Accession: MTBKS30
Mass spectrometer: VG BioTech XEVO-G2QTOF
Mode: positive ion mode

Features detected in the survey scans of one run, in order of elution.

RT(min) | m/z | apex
0.84 | 642.801 | 3.4e2
0.84 | 351.889 | 3.1e2
0.84 | 306.948 | 9.0e2
0.84 | 333.885 | 7.8e2
0.84 | 331.874 | 5.3e2
0.84 | 214.050 | 3.8e2
0.84 | 214.046 | 4.0e2
0.84 | 195.978 | 3.3e2
0.84 | 198.052 | 3.3e2
0.85 | 410.988 | 5.4e2
0.85 | 209.956 | 7.2e2
0.85 | 383.078 | 4.5e2
0.85 | 342.103 | 4.1e2
0.85 | 336.948 | 6.2e2
0.85 | 221.026 | 6.2e2
0.85 | 112.895 | 5.5e2
0.85 | 383.070 | 4.0e2
0.85 | 171.014 | 5.0e2
0.85 | 187.032 | 3.3e2
0.85 | 105.111 | 7.8e2
0.85 | 174.894 | 7.7e2
0.85 | 167.021 | 6.1e2
0.85 | 350.762 | 4.1e2
0.85 | 399.143 | 4.0e2
0.85 | 484.708 | 3.8e2
0.86 | 382.083 | 8.0e2
0.86 | 116.034 | 7.6e2
0.86 | 88.040 | 3.6e2
0.86 | 132.053 | 3.2e2
0.86 | 223.972 | 4.4e2
0.86 | 254.021 | 4.3e2
0.86 | 472.877 | 3.3e2
0.86 | 156.076 | 3.2e2
0.86 | 446.739 | 3.4e2
0.86 | 373.031 | 6.5e2
0.86 | 133.060 | 5.8e2
0.86 | 87.044 | 4.7e2
0.87 | 223.975 | 4.4e2
0.87 | 81.033 | 6.1e2
0.87 | 142.083 | 4.1e2
0.87 | 161.100 | 3.3e2
0.87 | 186.015 | 8.5e2
0.87 | 181.071 | 8.4e2
0.87 | 163.062 | 4.3e2
0.87 | 490.180 | 3.3e2
0.88 | 279.047 | 6.0e2
0.88 | 373.028 | 4.1e2
0.88 | 176.094 | 4.2e2
0.88 | 259.113 | 5.9e2
0.88 | 357.026 | 4.0e2
0.88 | 145.051 | 7.1e2
0.89 | 134.080 | 3.8e2
0.89 | 285.013 | 6.4e2
0.89 | 335.074 | 8.0e2
0.90 | 134.084 | 3.3e2
0.90 | 324.016 | 4.9e2
0.90 | 174.887 | 6.3e2
0.90 | 175.060 | 5.1e2
0.91 | 243.026 | 4.4e2
0.91 | 285.011 | 4.3e2
0.91 | 305.967 | 3.5e2
0.91 | 564.214 | 4.1e2
0.91 | 173.020 | 8.4e2
0.91 | 263.018 | 5.5e2
0.91 | 258.107 | 4.2e2
0.92 | 353.086 | 5.9e2
0.92 | 175.059 | 5.2e2
0.92 | 153.077 | 3.3e2
0.92 | 104.108 | 5.5e2
0.92 | 323.071 | 4.7e2
0.92 | 158.962 | 3.2e2
0.92 | 335.077 | 5.4e2
0.92 | 255.106 | 3.3e2
0.92 | 166.086 | 4.5e2
0.93 | 263.023 | 6.1e2
0.93 | 491.187 | 3.7e2
0.93 | 591.991 | 3.5e2
0.93 | 184.074 | 3.2e2
0.93 | 495.016 | 6.6e2
0.93 | 149.064 | 4.3e2
0.93 | 448.169 | 4.0e2
0.93 | 458.188 | 3.5e2
0.93 | 476.149 | 3.4e2
0.93 | 494.003 | 3.2e2
0.93 | 476.161 | 5.2e2
0.93 | 174.039 | 5.6e2
0.93 | 591.981 | 3.7e2
0.93 | 414.045 | 3.5e2
0.93 | 384.080 | 3.4e2
0.93 | 433.025 | 3.3e2
0.93 | 95.050 | 3.2e2
0.94 | 476.168 | 5.9e2
0.94 | 603.152 | 3.7e2
0.94 | 294.009 | 3.6e2
0.94 | 259.083 | 3.5e2
0.94 | 335.073 | 7.2e2
0.94 | 186.076 | 5.1e2
0.94 | 190.106 | 4.8e2
0.94 | 545.133 | 3.5e2
0.94 | 432.166 | 3.5e2
0.94 | 115.039 | 8.9e2
0.94 | 99.044 | 8.8e2
0.94 | 228.047 | 4.8e2
0.94 | 150.075 | 3.9e2
0.94 | 337.086 | 3.7e2
0.94 | 344.135 | 3.5e2
0.94 | 505.167 | 3.4e2
0.94 | 525.663 | 3.3e2
0.94 | 294.002 | 6.3e2
0.94 | 783.208 | 6.2e2
0.94 | 558.093 | 5.8e2
0.94 | 523.186 | 5.0e2
0.94 | 228.053 | 4.5e2
0.94 | 133.140 | 3.8e2
0.94 | 384.089 | 3.7e2
0.94 | 117.055 | 3.4e2
0.94 | 101.059 | 3.3e2
0.95 | 256.081 | 6.3e2
0.95 | 657.067 | 4.0e2
0.95 | 397.051 | 3.9e2
0.95 | 622.171 | 3.7e2
0.95 | 276.119 | 3.5e2
0.95 | 739.175 | 3.4e2
0.95 | 705.177 | 3.1e2
0.95 | 370.083 | 8.7e2
0.95 | 189.039 | 7.7e2
0.95 | 143.032 | 4.0e2
0.95 | 187.106 | 3.7e2
0.95 | 117.052 | 3.4e2
0.95 | 495.005 | 7.4e2
0.95 | 157.012 | 6.0e2
0.95 | 505.173 | 5.4e2
0.95 | 739.146 | 5.3e2
0.95 | 137.062 | 3.7e2
0.95 | 129.109 | 3.4e2
0.95 | 245.113 | 3.2e2
0.95 | 348.067 | 6.6e2
0.95 | 231.095 | 4.4e2
0.95 | 494.018 | 4.3e2
0.95 | 168.064 | 3.8e2
0.95 | 186.113 | 8.9e2
0.95 | 525.166 | 6.4e2
0.95 | 414.042 | 5.2e2
0.95 | 805.183 | 4.3e2
0.95 | 541.651 | 4.1e2
0.95 | 187.114 | 3.7e2
0.95 | 505.183 | 3.6e2
0.95 | 448.162 | 3.4e2
0.95 | 361.140 | 3.2e2
0.95 | 113.023 | 3.1e2
0.95 | 289.093 | 8.6e2
0.95 | 712.200 | 7.3e2
0.95 | 397.040 | 7.2e2
0.95 | 516.192 | 5.8e2
0.95 | 271.084 | 5.2e2
0.95 | 233.983 | 3.4e2
0.95 | 95.048 | 3.3e2
0.95 | 70.065 | 3.1e2
0.96 | 229.155 | 5.2e2
0.96 | 335.080 | 3.7e2
0.96 | 158.118 | 3.5e2
0.96 | 410.012 | 3.4e2
0.96 | 354.108 | 6.8e2
0.96 | 204.086 | 6.6e2
0.96 | 348.072 | 5.6e2
0.96 | 723.194 | 4.5e2
0.96 | 271.080 | 4.2e2
0.96 | 307.099 | 6.2e2
0.96 | 838.131 | 4.9e2
0.96 | 332.131 | 4.3e2
0.96 | 128.046 | 4.1e2
0.96 | 187.109 | 4.0e2
0.96 | 344.134 | 3.8e2
0.96 | 199.154 | 3.3e2
0.96 | 836.125 | 6.9e2
0.96 | 294.002 | 4.5e2
0.96 | 160.098 | 4.4e2
0.96 | 143.034 | 4.2e2
0.96 | 405.015 | 3.7e2
0.96 | 1179.246 | 3.1e2
0.97 | 129.018 | 7.9e2
0.97 | 175.024 | 4.0e2
0.97 | 463.070 | 3.8e2
0.97 | 175.078 | 3.2e2
0.97 | 241.154 | 4.6e2
0.97 | 494.011 | 4.3e2
0.97 | 113.025 | 3.6e2
0.97 | 162.022 | 7.4e2
0.97 | 137.059 | 5.9e2
0.97 | 306.004 | 5.9e2
0.97 | 836.115 | 5.0e2
0.97 | 157.023 | 4.1e2
0.97 | 205.950 | 3.8e2
0.97 | 324.019 | 3.4e2
0.97 | 650.204 | 3.2e2
0.97 | 307.087 | 4.9e2
0.97 | 181.053 | 4.6e2
0.97 | 531.063 | 3.1e2
0.97 | 405.010 | 3.8e2
0.98 | 186.110 | 7.2e2
0.98 | 738.163 | 4.6e2
0.98 | 346.050 | 3.1e2
0.98 | 414.048 | 3.6e2
0.98 | 69.031 | 3.3e2
0.98 | 89.026 | 3.3e2
0.98 | 324.014 | 4.5e2
0.98 | 111.046 | 3.6e2
0.98 | 664.126 | 3.1e2
0.98 | 143.030 | 4.1e2
0.98 | 205.948 | 4.1e2
0.98 | 307.097 | 4.1e2
0.99 | 837.110 | 4.7e2
0.99 | 139.035 | 3.3e2
0.99 | 72.080 | 8.0e2
0.99 | 321.961 | 7.0e2
0.99 | 738.148 | 4.4e2
0.99 | 463.059 | 6.4e2
0.99 | 128.074 | 3.8e2
0.99 | 115.041 | 3.8e2
0.99 | 346.047 | 3.2e2
0.99 | 219.965 | 3.2e2
0.99 | 405.008 | 6.5e2
1.00 | 157.015 | 5.8e2
1.00 | 109.026 | 3.5e2
1.00 | 396.040 | 8.9e2
1.00 | 277.032 | 4.9e2
1.00 | 335.069 | 4.0e2
1.01 | 254.966 | 3.1e2
1.01 | 324.014 | 3.1e2
1.01 | 344.089 | 4.9e2
1.01 | 172.096 | 7.6e2
1.02 | 310.084 | 6.7e2
1.02 | 172.059 | 4.3e2
1.02 | 230.989 | 5.3e2
1.02 | 291.020 | 4.5e2
1.02 | 463.061 | 8.8e2
1.02 | 286.917 | 4.7e2
1.03 | 495.011 | 8.5e2
1.03 | 322.968 | 5.9e2
1.03 | 256.085 | 3.7e2
1.03 | 291.017 | 4.6e2
1.03 | 310.088 | 4.9e2
1.03 | 396.024 | 4.5e2
1.03 | 174.071 | 4.1e2
1.03 | 306.004 | 3.6e2
1.04 | 139.039 | 3.1e2
1.04 | 130.052 | 5.4e2
1.04 | 175.022 | 5.0e2
1.04 | 216.969 | 3.5e2
1.04 | 230.992 | 3.4e2
1.04 | 254.967 | 3.7e2
1.04 | 396.035 | 6.4e2
1.04 | 157.020 | 3.3e2
1.05 | 177.037 | 4.2e2
1.05 | 285.911 | 3.7e2
1.05 | 286.912 | 3.9e2
1.05 | 177.041 | 3.8e2
1.05 | 225.016 | 3.5e2
1.05 | 495.025 | 3.2e2
1.05 | 254.963 | 3.9e2
1.05 | 285.905 | 4.4e2
1.05 | 291.015 | 3.4e2
1.05 | 189.034 | 3.3e2
1.08 | 179.053 | 3.7e2
1.08 | 177.955 | 4.4e2
1.08 | 128.951 | 3.5e2
1.08 | 230.989 | 3.7e2
1.09 | 285.915 | 4.0e2
1.09 | 160.060 | 6.6e2
1.09 | 127.036 | 3.9e2
1.09 | 177.042 | 3.6e2
1.09 | 396.033 | 3.3e2
1.09 | 143.033 | 3.7e2
1.09 | 286.919 | 8.9e2
1.09 | 118.087 | 5.9e2
1.10 | 89.023 | 4.4e2
1.11 | 277.935 | 8.6e2
1.11 | 230.991 | 3.8e2
1.11 | 159.946 | 4.2e2
1.11 | 405.013 | 3.1e2
1.11 | 148.063 | 3.2e2
1.12 | 231.966 | 5.4e2
1.12 | 381.082 | 4.3e2
1.12 | 157.018 | 6.1e2
1.12 | 89.024 | 6.1e2
1.12 | 251.068 | 3.1e2
1.12 | 335.984 | 4.9e2
1.12 | 405.007 | 3.4e2
1.12 | 379.966 | 3.2e2
1.12 | 286.923 | 5.3e2
1.13 | 172.099 | 3.4e2
1.13 | 291.019 | 4.5e2
1.13 | 278.973 | 4.0e2
1.13 | 229.974 | 3.8e2
1.14 | 230.993 | 3.5e2
1.14 | 277.939 | 4.9e2
1.14 | 263.013 | 3.9e2
1.14 | 286.921 | 5.9e2
1.14 | 95.010 | 3.4e2
1.15 | 230.987 | 4.6e2
1.15 | 131.033 | 4.0e2
1.15 | 179.048 | 5.8e2
1.15 | 286.913 | 3.8e2
1.16 | 177.039 | 7.0e2
1.16 | 172.096 | 4.9e2
1.16 | 113.963 | 4.0e2
1.16 | 141.958 | 8.6e2
1.17 | 95.013 | 3.8e2
1.17 | 128.951 | 3.9e2
1.17 | 131.034 | 4.9e2
1.17 | 141.018 | 6.4e2
1.17 | 189.039 | 3.1e2
1.18 | 393.987 | 7.5e2
1.18 | 175.023 | 7.7e2
1.18 | 437.971 | 3.2e2
1.19 | 72.080 | 4.9e2
1.19 | 291.948 | 3.1e2
1.19 | 201.955 | 5.2e2
1.19 | 230.991 | 7.0e2
1.20 | 130.966 | 4.5e2
1.20 | 175.026 | 4.7e2
1.20 | 335.944 | 4.3e2
1.21 | 291.951 | 4.0e2
1.21 | 201.959 | 3.9e2
1.21 | 128.071 | 7.4e2
1.21 | 202.951 | 5.5e2
1.21 | 335.972 | 4.0e2
1.21 | 394.991 | 3.2e2
1.21 | 335.940 | 8.0e2
1.21 | 205.952 | 4.4e2
1.21 | 130.020 | 3.4e2
1.21 | 72.082 | 3.1e2
1.22 | 409.025 | 3.1e2
1.22 | 256.081 | 5.3e2
1.23 | 179.048 | 3.3e2
1.23 | 124.039 | 7.2e2
1.24 | 230.991 | 7.4e2
1.25 | 201.955 | 7.9e2
1.25 | 158.961 | 7.2e2
1.25 | 130.122 | 7.2e2
1.25 | 186.113 | 6.0e2
1.25 | 130.021 | 4.2e2
1.25 | 335.979 | 4.4e2
1.25 | 140.005 | 3.6e2
1.26 | 343.913 | 3.5e2
1.27 | 335.941 | 7.5e2
1.28 | 128.950 | 4.3e2
1.29 | 160.098 | 3.2e2
1.29 | 160.060 | 3.3e2
1.30 | 291.951 | 5.7e2
1.31 | 202.951 | 5.4e2
1.31 | 130.966 | 3.4e2
1.31 | 233.060 | 4.1e2
1.32 | 335.972 | 3.4e2
1.32 | 230.987 | 4.4e2
1.32 | 130.964 | 3.4e2
1.32 | 348.073 | 3.2e2
1.33 | 202.956 | 3.6e2
1.33 | 128.109 | 4.5e2
1.33 | 133.031 | 4.9e2
1.33 | 287.980 | 3.2e2
1.34 | 335.938 | 4.7e2
1.34 | 172.975 | 3.6e2
1.34 | 202.960 | 3.1e2
1.34 | 394.985 | 3.4e2
1.34 | 310.080 | 3.4e2
1.34 | 310.093 | 6.4e2
1.34 | 172.980 | 3.7e2
1.35 | 130.967 | 4.5e2
1.35 | 150.058 | 8.9e2
1.35 | 133.032 | 5.8e2
1.35 | 140.004 | 3.1e2
1.36 | 130.052 | 3.4e2
1.36 | 230.990 | 4.5e2
1.37 | 335.935 | 3.7e2
1.37 | 172.976 | 3.5e2
1.37 | 438.985 | 4.4e2
1.37 | 251.068 | 5.2e2
1.37 | 202.950 | 3.8e2
1.38 | 233.057 | 8.7e2
1.38 | 335.940 | 6.2e2
1.38 | 130.965 | 3.5e2
1.38 | 140.005 | 4.5e2
1.39 | 394.987 | 3.7e2
1.39 | 335.945 | 5.9e2
1.39 | 251.071 | 4.7e2
1.39 | 172.098 | 3.8e2
1.40 | 198.152 | 4.0e2
1.40 | 409.024 | 3.1e2
1.40 | 409.011 | 3.6e2
1.41 | 158.961 | 7.3e2
1.42 | 128.949 | 3.3e2
1.42 | 230.988 | 5.4e2
1.43 | 202.952 | 4.0e2
1.43 | 409.013 | 3.8e2
1.43 | 137.058 | 3.9e2
1.44 | 162.025 | 3.6e2
1.44 | 201.953 | 6.0e2
1.44 | 251.072 | 3.3e2
1.44 | 158.964 | 3.9e2
